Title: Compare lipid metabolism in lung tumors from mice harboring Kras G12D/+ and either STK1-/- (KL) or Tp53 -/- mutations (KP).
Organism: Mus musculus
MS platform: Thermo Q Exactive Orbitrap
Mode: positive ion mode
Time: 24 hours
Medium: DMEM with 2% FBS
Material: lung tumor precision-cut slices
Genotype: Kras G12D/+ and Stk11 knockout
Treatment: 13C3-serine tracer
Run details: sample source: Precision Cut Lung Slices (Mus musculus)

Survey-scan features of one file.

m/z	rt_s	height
1550.107	722	4.0e6
1506.049	722	3.5e6
1456.075	722	1.5e6
897.765	722	1.3e6
825.754	722	1.2e6
920.770	722	7.3e5
844.587	722	6.4e5
709.554	722	6.5e6
1508.061	722	2.2e6
1532.063	722	2.0e6
868.641	722	1.6e6
700.527	722	1.5e6
720.608	722	1.3e6
792.564	722	1.1e6
704.522	723	5.0e6
858.600	723	4.5e6
1498.124	723	4.3e6
1432.113	723	2.2e6
625.519	723	1.9e6
813.546	723	1.9e6
738.540	723	1.5e6
731.542	723	1.3e6
778.537	723	1.2e6
788.543	723	1.1e6
750.595	723	1.0e6
923.780	723	9.2e5
812.615	723	8.3e5
603.534	723	6.8e5
1464.139	723	2.4e6
544.457	723	2.4e6
873.764	723	2.0e6
870.753	723	1.9e6
1457.078	723	1.8e6
1440.043	723	1.7e6
947.780	723	1.7e6
836.543	723	1.6e6
1460.100	723	1.6e6
788.519	723	1.5e6
1536.137	723	1.2e6
1414.027	723	8.6e5
696.494	723	8.4e5
802.632	723	7.9e5
1477.138	724	6.0e6
1434.125	724	5.7e6
754.536	724	2.5e6
774.542	724	1.4e6
1411.129	724	1.4e6
1599.155	724	1.3e6
780.589	724	1.2e6
601.519	724	1.2e6
839.553	724	1.1e6
1416.039	724	1.0e6
816.493	724	7.7e5
945.774	724	7.4e5
711.560	724	6.8e5
1631.980	724	5.7e5
1436.140	724	6.9e6
1508.142	724	4.8e6
740.555	724	3.5e6
1574.151	724	3.0e6
1522.121	724	2.3e6
1507.138	724	2.3e6
1548.139	724	2.0e6
843.584	724	1.5e6
1392.078	724	1.3e6
531.462	724	1.0e6
816.554	724	9.6e5
1480.130	725	6.5e6
1426.119	725	3.8e6
768.590	725	3.7e6
1503.109	725	1.0e6
533.492	725	9.5e5
1485.158	725	7.8e5
1476.095	725	5.7e6
1451.086	725	1.3e6
1465.170	726	4.7e6
1440.099	726	4.5e6
676.528	726	3.4e6
1522.160	727	1.1e6
1112.339	728	9.0e5
1532.149	728	1.3e6
1438.120	729	1.6e6
1442.104	730	1.5e6
677.531	730	1.3e6
551.503	731	1.1e6
1515.098	731	1.1e6
607.508	731	7.6e5
794.624	731	3.7e6
1496.048	731	2.2e6
530.478	731	2.2e6
1439.124	731	2.0e6
1559.161	731	8.9e5
704.558	732	5.8e6
1426.084	732	3.6e6
836.607	732	1.3e6
754.537	732	3.7e6
816.588	732	3.3e6
1498.059	732	2.5e6
730.538	732	1.8e6
584.512	732	1.5e6
1457.077	732	1.2e6
746.509	733	2.2e6
1534.158	733	1.8e6
1499.163	733	1.7e6
1418.054	733	1.1e6
1480.069	733	9.2e5
1517.114	733	4.1e6
1560.171	733	2.8e6
1440.137	733	2.5e6
1506.089	733	1.1e6
1553.171	734	6.8e6
1536.172	734	6.1e6
1512.172	734	2.9e6
1551.154	734	1.6e6
1492.113	734	5.7e6
1434.089	734	4.3e6
1466.154	734	1.8e6
822.600	734	1.6e6
583.508	735	4.7e6
1424.047	735	4.4e6
571.579	735	2.3e6
1516.116	735	2.0e6
662.512	735	1.0e6
1509.108	735	7.0e6
1492.131	736	5.1e6
757.622	736	4.0e6
553.568	736	2.3e6
1566.146	736	1.5e6
823.603	736	8.2e5
1447.084	736	7.0e5
585.524	737	3.4e6
1534.119	737	2.8e6
1578.183	737	2.0e6
1466.058	737	1.7e6
717.526	737	1.5e6
1442.058	737	3.5e6
1428.073	737	1.4e6
1436.066	738	1.3e6
1419.060	738	1.0e6
577.519	738	4.0e6
1536.133	738	2.5e6
780.553	738	1.1e6
1476.075	739	4.8e6
1468.074	739	2.9e6
1500.077	739	1.9e6
772.524	739	1.7e6
798.540	739	1.0e6
1473.106	739	1.0e6
732.608	739	9.3e5
609.524	739	1.2e6
522.524	739	1.2e6
610.526	739	1.0e6
524.531	739	9.7e5
820.640	739	7.2e5
677.531	739	6.1e5
685.614	739	5.7e5
807.572	740	5.0e6
1452.103	740	3.7e6
741.525	740	2.9e6
747.513	740	8.2e5
1482.147	740	5.2e6
1557.194	740	1.5e6
1498.117	740	1.2e6
730.556	740	7.0e5
1513.136	741	4.4e6
730.574	741	2.0e6
1470.085	741	1.9e6
580.493	741	1.4e6
781.592	741	1.3e6
1472.099	741	1.2e6
806.605	741	9.7e5
1132.773	741	8.4e5
790.557	741	3.2e6
688.527	741	1.7e6
875.771	741	1.7e6
708.544	741	1.6e6
1563.206	741	1.5e6
870.657	741	1.5e6
1538.195	741	1.5e6
1502.088	741	1.4e6
836.543	741	8.4e5
1538.147	742	1.8e6
1586.149	742	1.6e6
743.541	742	1.0e6
918.687	742	6.1e5
1552.127	743	4.9e6
1668.194	743	2.7e6
798.600	743	2.5e6
1558.121	743	2.3e6
1628.201	743	1.9e6
861.668	743	1.5e6
611.540	743	1.3e6
778.565	743	1.2e6
1471.089	743	1.1e6
1602.185	743	1.1e6
704.522	743	1.1e6
1637.225	743	8.8e5
997.795	743	8.5e5
841.575	743	7.4e5
577.494	743	5.9e5
